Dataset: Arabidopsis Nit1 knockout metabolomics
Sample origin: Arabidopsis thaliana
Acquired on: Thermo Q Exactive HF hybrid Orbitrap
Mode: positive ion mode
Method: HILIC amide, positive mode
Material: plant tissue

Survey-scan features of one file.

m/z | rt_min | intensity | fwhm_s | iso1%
289.1261 | 4.86 | 2.0e6 | 6 | 13
354.1763 | 4.87 | 1.9e6 | 6 | -
86.0965 | 4.87 | 1.5e6 | 3 | -
433.1134 | 4.88 | 5.7e6 | 5 | 23
287.0554 | 4.88 | 1.2e6 | 5 | 18
114.0663 | 4.89 | 3.5e6 | 5 | 5
88.0760 | 4.89 | 3.4e6 | 2 | -
284.1707 | 4.90 | 5.7e6 | 7 | 12
267.1442 | 4.90 | 4.2e6 | 7 | 10
720.5546 | 4.90 | 2.3e6 | 7 | 37
176.1106 | 4.90 | 2.2e6 | 4 | 8
207.0655 | 4.90 | 1.7e6 | 7 | 11
600.2294 | 4.90 | 1.4e6 | 6 | 36
117.0852 | 4.91 | 5.5e6 | 5 | -
326.1239 | 4.91 | 3.7e6 | 6 | 16
324.1300 | 4.91 | 1.0e6 | 6 | -
189.0947 | 4.92 | 1.6e6 | 5 | -
371.1454 | 4.94 | 7.1e6 | 5 | 17
192.0657 | 4.94 | 4.5e6 | 5 | 10
207.1054 | 4.94 | 2.9e6 | 5 | 11
481.1348 | 4.94 | 1.5e6 | 4 | -
231.1342 | 4.95 | 2.6e6 | 5 | 11
124.1122 | 4.95 | 2.5e6 | 5 | 8
516.1805 | 4.95 | 2.2e6 | 5 | 28
146.0603 | 4.95 | 2.0e6 | 5 | -
100.1122 | 4.95 | 1.9e6 | 3 | -
204.0877 | 4.95 | 1.9e6 | 5 | 8
156.1021 | 4.95 | 1.6e6 | 6 | -
342.1763 | 4.95 | 1.2e6 | 5 | -
282.1550 | 4.96 | 1.0e6 | 4 | -
88.0758 | 4.96 | 3.6e6 | 6 | -
153.1275 | 4.97 | 3.6e6 | 7 | 12
314.1813 | 4.97 | 2.7e6 | 7 | 14
177.0660 | 4.97 | 2.0e6 | 10 | 10
61.0399 | 4.97 | 1.2e6 | 3 | -
319.1368 | 4.97 | 1.1e6 | 4 | -
175.1483 | 4.97 | 1.0e6 | 5 | -
100.0758 | 4.98 | 8.2e6 | 6 | -
104.1271 | 4.99 | 4.2e6 | 3 | -
104.0887 | 4.99 | 4.0e6 | 3 | -
103.8148 | 4.99 | 1.9e6 | 7 | -
104.3991 | 4.99 | 1.8e6 | 4 | -
105.4161 | 5.00 | 2.5e6 | 5 | -
102.8223 | 5.00 | 2.4e6 | 6 | -
170.0999 | 5.01 | 1.1e6 | 2 | -
218.1034 | 5.02 | 5.2e6 | 2 | -
138.1279 | 5.02 | 4.1e6 | 3 | -
416.4330 | 5.02 | 4.1e6 | 3 | -
478.1240 | 5.02 | 3.9e6 | 3 | 12
105.4175 | 5.02 | 3.0e6 | 4 | -
102.8208 | 5.02 | 2.8e6 | 4 | -
495.1507 | 5.02 | 1.2e6 | 2 | -
570.2190 | 5.02 | 2.7e6 | 7 | -
60.0810 | 5.03 | 2.2e6 | 5 | -
207.2071 | 5.03 | 1.4e6 | 3 | -
108.1321 | 5.03 | 1.3e6 | 5 | -
118.0653 | 5.04 | 2.5e6 | 9 | -
103.8162 | 5.04 | 2.5e6 | 3 | -
374.1321 | 5.04 | 1.0e6 | 4 | -
70.0653 | 5.06 | 5.0e6 | 2 | -
474.2339 | 5.06 | 1.9e6 | 4 | -
600.2296 | 5.06 | 1.5e6 | 5 | -
661.2433 | 5.06 | 1.1e6 | 3 | -
358.0903 | 5.07 | 5.9e6 | 3 | 12
377.1610 | 5.07 | 1.6e6 | 3 | 10
400.2367 | 5.07 | 1.6e6 | 6 | 24
399.2163 | 5.07 | 1.1e6 | 3 | -
364.1720 | 5.07 | 1.8e6 | 5 | -
116.0707 | 5.08 | 5.0e6 | 3 | -
111.0918 | 5.08 | 1.2e6 | 49 | -
154.0725 | 5.08 | 1.0e6 | 4 | -
365.1923 | 5.09 | 8.5e6 | 8 | 18
175.1153 | 5.09 | 4.4e6 | 4 | 10
70.0653 | 5.10 | 6.5e6 | 2 | -
516.1805 | 5.10 | 2.2e6 | 5 | 29
302.1966 | 5.10 | 1.4e6 | 2 | -
433.1134 | 5.10 | 2.7e6 | 4 | 20
339.1662 | 5.10 | 2.2e6 | 6 | -
116.0707 | 5.12 | 6.2e6 | 3 | 7
176.1106 | 5.12 | 3.6e6 | 3 | -
159.0785 | 5.12 | 1.1e6 | 7 | -
70.0653 | 5.13 | 7.3e6 | 3 | 5
206.0512 | 5.13 | 6.8e6 | 4 | 10
496.1060 | 5.13 | 6.8e6 | 4 | 22
140.0708 | 5.13 | 5.9e6 | 7 | 8
479.0796 | 5.13 | 5.2e6 | 4 | 19
117.0574 | 5.13 | 3.1e6 | 5 | 12
196.0463 | 5.13 | 3.0e6 | 4 | -
177.0483 | 5.13 | 2.8e6 | 4 | -
558.1912 | 5.13 | 2.5e6 | 5 | 33
513.1328 | 5.13 | 2.2e6 | 4 | 22
319.1445 | 5.13 | 2.0e6 | 3 | -
189.0483 | 5.13 | 1.3e6 | 3 | -
639.2617 | 5.13 | 1.1e6 | 6 | 30
99.7785 | 5.13 | 1.0e6 | 4 | -
70.0653 | 5.15 | 5.4e6 | 2 | -
116.0708 | 5.15 | 4.8e6 | 2 | -
124.1122 | 5.15 | 3.7e6 | 2 | 9
481.1349 | 5.15 | 2.9e6 | 2 | 19
204.0876 | 5.15 | 3.1e6 | 3 | 5
353.1714 | 5.15 | 1.8e6 | 4 | 23
464.1084 | 5.15 | 1.8e6 | 2 | -
118.0653 | 5.17 | 2.4e6 | 16 | -
249.1159 | 5.17 | 2.1e6 | 3 | 15
83.0605 | 5.17 | 1.0e6 | 26 | -
293.1170 | 5.18 | 4.9e6 | 3 | 11
144.9823 | 5.18 | 3.2e6 | 11 | 5
301.1398 | 5.18 | 2.2e6 | 5 | 14
212.1132 | 5.19 | 2.1e6 | 5 | -
302.1238 | 5.20 | 6.4e6 | 16 | 15
132.0479 | 5.20 | 5.4e6 | 3 | 6
506.1663 | 5.20 | 2.8e6 | 3 | 26
208.0828 | 5.20 | 2.6e6 | 3 | 8
370.1358 | 5.20 | 2.1e6 | 3 | 15
273.1166 | 5.20 | 1.4e6 | 6 | -
326.1239 | 5.20 | 1.3e6 | 4 | 18
254.0849 | 5.20 | 7.5e6 | 3 | 15
416.1378 | 5.20 | 6.8e6 | 3 | 23
163.0604 | 5.20 | 1.7e6 | 7 | -
209.1539 | 5.20 | 1.5e6 | 3 | -
133.1013 | 5.20 | 1.4e6 | 3 | -
420.2234 | 5.20 | 1.2e6 | 3 | 15
474.2339 | 5.20 | 1.2e6 | 3 | 29
309.1377 | 5.20 | 1.1e6 | 8 | -
457.2074 | 5.21 | 2.4e6 | 3 | 26
191.1432 | 5.21 | 2.2e6 | 3 | 12
100.0758 | 5.22 | 8.9e6 | 16 | -
158.0273 | 5.22 | 5.7e6 | 4 | 5
520.3405 | 5.22 | 2.2e6 | 3 | 28
284.1344 | 5.22 | 1.9e6 | 6 | 10
145.0497 | 5.22 | 1.6e6 | 8 | -
559.2851 | 5.23 | 3.3e6 | 7 | -
252.0904 | 5.23 | 1.8e6 | 4 | 14
73.0649 | 5.23 | 1.9e6 | 3 | -
213.0366 | 5.24 | 6.8e6 | 4 | 3
162.0551 | 5.24 | 3.7e6 | 7 | -
127.0391 | 5.24 | 3.4e6 | 7 | -
270.1551 | 5.25 | 8.8e6 | 7 | 10
308.1344 | 5.25 | 8.0e6 | 6 | -
289.0922 | 5.25 | 4.7e6 | 7 | 16
166.0726 | 5.25 | 2.1e6 | 5 | -
85.0286 | 5.25 | 1.4e6 | 9 | -
117.0574 | 5.25 | 5.5e6 | 2 | 7
518.3250 | 5.25 | 2.4e6 | 2 | 28
189.0483 | 5.25 | 1.9e6 | 3 | 13
147.0555 | 5.25 | 1.9e6 | 3 | -
153.1276 | 5.26 | 8.7e6 | 6 | 11
479.0795 | 5.26 | 7.4e6 | 3 | 20
205.0433 | 5.26 | 7.1e6 | 3 | 8
177.0483 | 5.26 | 4.0e6 | 3 | 11
513.1335 | 5.26 | 3.9e6 | 3 | 22
558.1913 | 5.26 | 3.8e6 | 3 | 35
368.2284 | 5.26 | 3.6e6 | 5 | 17
319.1446 | 5.26 | 2.9e6 | 3 | 24
202.1804 | 5.26 | 2.3e6 | 7 | 12
381.1121 | 5.26 | 2.0e6 | 3 | 22
99.7785 | 5.26 | 1.7e6 | 3 | -
145.0525 | 5.26 | 1.3e6 | 3 | 8
99.7806 | 5.26 | 1.0e6 | 3 | -
88.0760 | 5.27 | 3.0e6 | 4 | -
96.0445 | 5.27 | 2.5e6 | 3 | -
448.1819 | 5.28 | 2.2e6 | 4 | 21
383.2182 | 5.29 | 1.5e6 | 3 | 25
269.1023 | 5.29 | 1.2e6 | 5 | 22
96.0445 | 5.30 | 7.6e6 | 3 | 4
324.1479 | 5.30 | 4.2e6 | 2 | 14
314.1813 | 5.30 | 1.6e6 | 13 | -
193.0897 | 5.30 | 1.6e6 | 5 | 9
428.1604 | 5.30 | 1.2e6 | 3 | 22
421.1314 | 5.30 | 1.0e6 | 2 | -
175.0790 | 5.30 | 1.0e6 | 5 | 15
102.1279 | 5.31 | 3.7e6 | 26 | -
350.1272 | 5.31 | 1.1e6 | 3 | 19
370.1358 | 5.32 | 8.2e6 | 3 | 16
169.2573 | 5.32 | 6.7e6 | 3 | 6
170.1402 | 5.32 | 2.3e6 | 5 | 8
66.1156 | 5.32 | 1.9e6 | 4 | -
110.0966 | 5.32 | 1.4e6 | 3 | -
190.0721 | 5.32 | 1.4e6 | 3 | -
467.1195 | 5.32 | 1.2e6 | 3 | -
125.0711 | 5.32 | 1.0e6 | 9 | -
225.1487 | 5.32 | 1.0e6 | 9 | -
520.3405 | 5.33 | 3.7e6 | 3 | 26
346.1501 | 5.33 | 3.3e6 | 4 | 16
68.1297 | 5.33 | 1.6e6 | 4 | -
84.1261 | 5.33 | 1.0e6 | 4 | -
513.1212 | 5.33 | 4.3e6 | 3 | 21
496.0934 | 5.33 | 1.3e6 | 3 | 21
188.1283 | 5.33 | 1.1e6 | 25 | -
61.0399 | 5.33 | 1.1e6 | 30 | -
287.1242 | 5.34 | 4.2e6 | 5 | 14
294.0975 | 5.34 | 2.6e6 | 3 | 14
496.3403 | 5.35 | 4.0e6 | 2 | 32
516.1717 | 5.35 | 2.4e6 | 3 | 26
239.1505 | 5.35 | 1.1e6 | 3 | 15
464.2133 | 5.36 | 3.9e6 | 3 | 26
518.3247 | 5.36 | 2.7e6 | 3 | 32
88.0507 | 5.36 | 1.6e6 | 3 | -
88.0758 | 5.37 | 4.7e6 | 2 | -
134.0813 | 5.37 | 6.6e6 | 2 | 6
174.1127 | 5.37 | 1.0e6 | 5 | -
298.1500 | 5.38 | 6.3e6 | 5 | 12
81.0449 | 5.39 | 4.7e6 | 4 | 5
232.1295 | 5.39 | 2.3e6 | 4 | 12
807.3455 | 5.39 | 1.9e6 | 3 | 42
303.1055 | 5.39 | 1.3e6 | 4 | 12
88.0758 | 5.40 | 4.8e6 | 6 | -
144.0657 | 5.40 | 2.5e6 | 4 | 8
520.3405 | 5.40 | 1.6e6 | 2 | -
247.0749 | 5.40 | 1.4e6 | 3 | -
252.1088 | 5.40 | 1.2e6 | 3 | -
220.1082 | 5.40 | 1.0e6 | 3 | -
310.1474 | 5.41 | 7.2e6 | 4 | 21
496.3401 | 5.41 | 1.8e6 | 2 | 29
363.0689 | 5.42 | 5.1e6 | 3 | 15
379.0430 | 5.42 | 5.0e6 | 3 | 17
531.1286 | 5.42 | 3.4e6 | 3 | 24
118.0652 | 5.42 | 2.8e6 | 15 | 9
703.1489 | 5.42 | 1.8e6 | 3 | 31
385.1245 | 5.42 | 1.1e6 | 4 | 25
191.0486 | 5.42 | 3.1e6 | 7 | 7
91.0543 | 5.42 | 2.8e6 | 3 | 11
518.3246 | 5.42 | 1.4e6 | 2 | -
225.0759 | 5.42 | 1.4e6 | 3 | -
103.0544 | 5.42 | 1.0e6 | 2 | -
89.5264 | 5.44 | 5.4e6 | 5 | -
366.1778 | 5.44 | 1.6e6 | 7 | -
234.1240 | 5.44 | 1.6e6 | 5 | -
207.0565 | 5.44 | 1.4e6 | 5 | -
154.0863 | 5.44 | 1.1e6 | 8 | -
316.1392 | 5.44 | 1.1e6 | 8 | -
119.0493 | 5.45 | 2.2e6 | 4 | -
482.0790 | 5.45 | 1.7e6 | 3 | 20
499.1055 | 5.45 | 4.0e6 | 3 | 23
399.1402 | 5.47 | 6.0e6 | 5 | 14
175.0392 | 5.47 | 5.9e6 | 5 | 12
147.0442 | 5.47 | 4.3e6 | 5 | -
89.5282 | 5.47 | 3.4e6 | 5 | -
342.0906 | 5.47 | 3.1e6 | 5 | -
91.0544 | 5.47 | 3.1e6 | 3 | -
340.0791 | 5.47 | 3.1e6 | 6 | -
161.0995 | 5.47 | 1.9e6 | 3 | -
133.0609 | 5.47 | 1.8e6 | 5 | -
120.0657 | 5.47 | 1.7e6 | 3 | -
174.0552 | 5.47 | 1.5e6 | 3 | -
358.1474 | 5.47 | 1.4e6 | 5 | -
163.0867 | 5.47 | 1.0e6 | 5 | -
253.1284 | 5.48 | 7.2e6 | 5 | 14
307.1767 | 5.48 | 6.1e6 | 3 | 16
126.0663 | 5.48 | 2.0e6 | 4 | -
414.1618 | 5.48 | 1.4e6 | 6 | 10
100.0758 | 5.48 | 7.9e6 | 12 | -
145.0497 | 5.48 | 1.9e6 | 7 | -
85.0285 | 5.48 | 1.4e6 | 5 | -
287.1241 | 5.49 | 4.3e6 | 4 | 12
457.2070 | 5.49 | 1.3e6 | 6 | 22
182.0636 | 5.50 | 7.6e6 | 3 | 9
344.1166 | 5.50 | 4.0e6 | 3 | 17
70.0653 | 5.50 | 2.3e6 | 1 | -
436.0766 | 5.50 | 1.6e6 | 4 | 19
229.1073 | 5.50 | 1.5e6 | 4 | -
176.0564 | 5.51 | 8.8e6 | 4 | 7
96.0809 | 5.51 | 4.7e6 | 3 | 7
453.1033 | 5.51 | 4.6e6 | 3 | 13
74.0713 | 5.51 | 1.5e6 | 3 | -
340.1968 | 5.52 | 1.3e6 | 3 | -
148.0792 | 5.53 | 4.6e6 | 2 | -
647.2716 | 5.53 | 3.0e6 | 4 | 42
310.1322 | 5.53 | 2.1e6 | 2 | -
245.1498 | 5.53 | 1.9e6 | 6 | -
610.2135 | 5.53 | 1.3e6 | 2 | -
734.3399 | 5.53 | 1.0e6 | 2 | -
307.1226 | 5.53 | 9.9e5 | 6 | -
544.2756 | 5.54 | 4.2e6 | 2 | 32
352.1970 | 5.54 | 2.7e6 | 3 | -
129.1023 | 5.54 | 2.5e6 | 26 | -
407.2028 | 5.54 | 1.9e6 | 3 | -
368.1919 | 5.54 | 1.4e6 | 2 | -
90.5343 | 5.54 | 1.2e6 | 3 | -
275.1969 | 5.54 | 1.1e6 | 3 | -
395.1314 | 5.54 | 1.0e6 | 3 | -
191.1432 | 5.55 | 5.1e6 | 3 | -
89.0728 | 5.55 | 7.3e6 | 6 | 5
301.1585 | 5.55 | 3.0e6 | 6 | -
88.3042 | 5.55 | 2.3e6 | 4 | -
159.0513 | 5.55 | 1.8e6 | 4 | -
534.4153 | 5.55 | 1.3e6 | 5 | -
127.1231 | 5.56 | 2.8e6 | 7 | -
88.3031 | 5.56 | 2.7e6 | 3 | -
87.8493 | 5.56 | 2.6e6 | 4 | -
89.0947 | 5.56 | 2.6e6 | 3 | -
87.0743 | 5.56 | 2.5e6 | 6 | -
74.0713 | 5.56 | 1.8e6 | 3 | -
322.1686 | 5.57 | 4.0e6 | 3 | 17
283.2382 | 5.57 | 1.0e6 | 6 | -
88.0609 | 5.57 | 5.9e6 | 4 | -
333.1294 | 5.57 | 2.8e6 | 3 | -
89.0935 | 5.57 | 2.0e6 | 4 | -
87.0753 | 5.57 | 2.0e6 | 6 | -
87.8483 | 5.58 | 2.4e6 | 4 | -
235.1001 | 5.58 | 1.4e6 | 4 | -
406.1710 | 5.58 | 1.3e6 | 8 | -
178.0500 | 5.58 | 1.1e6 | 3 | -
92.0369 | 5.58 | 1.0e6 | 5 | -
131.1009 | 5.60 | 7.6e6 | 5 | -
88.0616 | 5.60 | 2.0e6 | 2 | -
500.1761 | 5.60 | 1.0e6 | 2 | -
104.1071 | 5.61 | 7.7e6 | 4 | -
374.0764 | 5.61 | 4.5e6 | 3 | 14
313.0324 | 5.61 | 3.7e6 | 2 | 14
320.1344 | 5.61 | 3.6e6 | 3 | -
212.0234 | 5.61 | 2.8e6 | 3 | -
396.0583 | 5.61 | 1.9e6 | 2 | -
131.0947 | 5.61 | 1.5e6 | 5 | -
614.2449 | 5.61 | 1.2e6 | 2 | -
191.0818 | 5.61 | 1.0e6 | 2 | -
100.0758 | 5.62 | 8.9e6 | 1 | -
158.0813 | 5.62 | 8.8e6 | 2 | -
287.1104 | 5.62 | 3.8e6 | 3 | 11
229.1073 | 5.62 | 2.8e6 | 4 | 11
312.1292 | 5.62 | 2.8e6 | 6 | 13
359.1171 | 5.62 | 2.4e6 | 4 | 19
298.1149 | 5.62 | 2.1e6 | 3 | -
145.0497 | 5.62 | 1.9e6 | 5 | -
379.0430 | 5.62 | 1.9e6 | 3 | 25
363.0691 | 5.62 | 1.3e6 | 3 | -
310.1865 | 5.62 | 1.2e6 | 3 | -
386.1448 | 5.62 | 1.1e6 | 3 | -
179.0739 | 5.63 | 2.7e6 | 3 | -
368.1918 | 5.63 | 2.0e6 | 4 | 10
118.0863 | 5.63 | 2.0e6 | 6 | -
303.0844 | 5.63 | 1.7e6 | 3 | -
491.1663 | 5.63 | 1.4e6 | 2 | 25
85.0285 | 5.63 | 1.2e6 | 3 | -
345.1298 | 5.63 | 1.0e6 | 3 | -
161.0632 | 5.63 | 1.8e6 | 3 | 9
156.1133 | 5.65 | 5.0e6 | 7 | 8
219.1529 | 5.65 | 4.8e6 | 3 | 11
466.2934 | 5.65 | 3.2e6 | 3 | 24
452.1299 | 5.65 | 1.9e6 | 2 | 22
452.1700 | 5.65 | 9.9e5 | 2 | -
113.0476 | 5.65 | 3.4e6 | 2 | -
430.1570 | 5.65 | 1.4e6 | 4 | -
134.1177 | 5.65 | 1.3e6 | 4 | -
268.1040 | 5.66 | 1.8e6 | 3 | 12
584.2366 | 5.66 | 1.1e6 | 3 | -
104.1071 | 5.67 | 6.0e6 | 5 | -
130.0500 | 5.67 | 3.9e6 | 18 | -
224.0911 | 5.67 | 3.6e6 | 3 | -
490.2288 | 5.67 | 2.3e6 | 5 | -
611.2197 | 5.67 | 1.6e6 | 2 | -
338.1238 | 5.67 | 1.0e6 | 2 | -
100.0758 | 5.68 | 8.6e6 | 6 | -
95.0241 | 5.68 | 1.8e6 | 4 | -
158.0813 | 5.69 | 8.4e6 | 2 | -
130.0977 | 5.69 | 6.4e6 | 2 | -
568.2509 | 5.69 | 5.8e6 | 2 | 28
120.1021 | 5.69 | 2.0e6 | 6 | 8
614.2451 | 5.69 | 1.7e6 | 3 | 25
502.2650 | 5.69 | 1.2e6 | 2 | -
515.2606 | 5.69 | 1.0e6 | 2 | -
132.0479 | 5.70 | 5.0e6 | 1 | -
74.0601 | 5.70 | 4.3e6 | 2 | 5
250.1288 | 5.70 | 3.9e6 | 6 | 11
191.1432 | 5.70 | 3.5e6 | 3 | 13
439.1968 | 5.70 | 2.7e6 | 3 | 33
516.1804 | 5.70 | 1.5e6 | 4 | 31
318.1551 | 5.70 | 1.4e6 | 3 | -
436.2231 | 5.70 | 1.2e6 | 3 | -
208.0640 | 5.71 | 2.2e6 | 3 | -
237.1125 | 5.71 | 2.1e6 | 4 | 15
163.0398 | 5.71 | 2.0e6 | 2 | -
473.2023 | 5.71 | 1.7e6 | 3 | 27
225.1487 | 5.71 | 1.2e6 | 4 | 24
276.1267 | 5.71 | 8.9e6 | 2 | 12
74.0601 | 5.71 | 5.3e6 | 2 | 4
474.2339 | 5.71 | 2.4e6 | 3 | 28
209.1539 | 5.71 | 2.0e6 | 6 | 12
212.0591 | 5.72 | 1.2e6 | 4 | -
114.0373 | 5.73 | 4.1e6 | 2 | 6
82.0652 | 5.73 | 3.2e6 | 3 | 3
130.0686 | 5.73 | 2.2e6 | 2 | -
147.0766 | 5.73 | 1.8e6 | 4 | -
309.0830 | 5.73 | 1.6e6 | 3 | -
81.0216 | 5.73 | 1.4e6 | 3 | -
85.5241 | 5.73 | 1.2e6 | 3 | -
456.1145 | 5.73 | 1.2e6 | 3 | -
439.0879 | 5.73 | 1.2e6 | 3 | -
178.0358 | 5.73 | 1.0e6 | 4 | -
616.0863 | 5.74 | 6.8e6 | 3 | 24
163.0401 | 5.74 | 4.1e6 | 3 | -
422.0612 | 5.74 | 3.3e6 | 3 | 10
294.1008 | 5.74 | 2.5e6 | 3 | 12
504.1573 | 5.74 | 1.2e6 | 3 | -
422.1661 | 5.75 | 2.6e6 | 3 | 23
272.1133 | 5.77 | 2.6e6 | 3 | 14
119.0163 | 5.77 | 4.5e6 | 7 | 4
275.1426 | 5.77 | 1.8e6 | 9 | 16
243.0995 | 5.77 | 1.7e6 | 2 | 11
595.1664 | 5.77 | 1.1e6 | 3 | 34
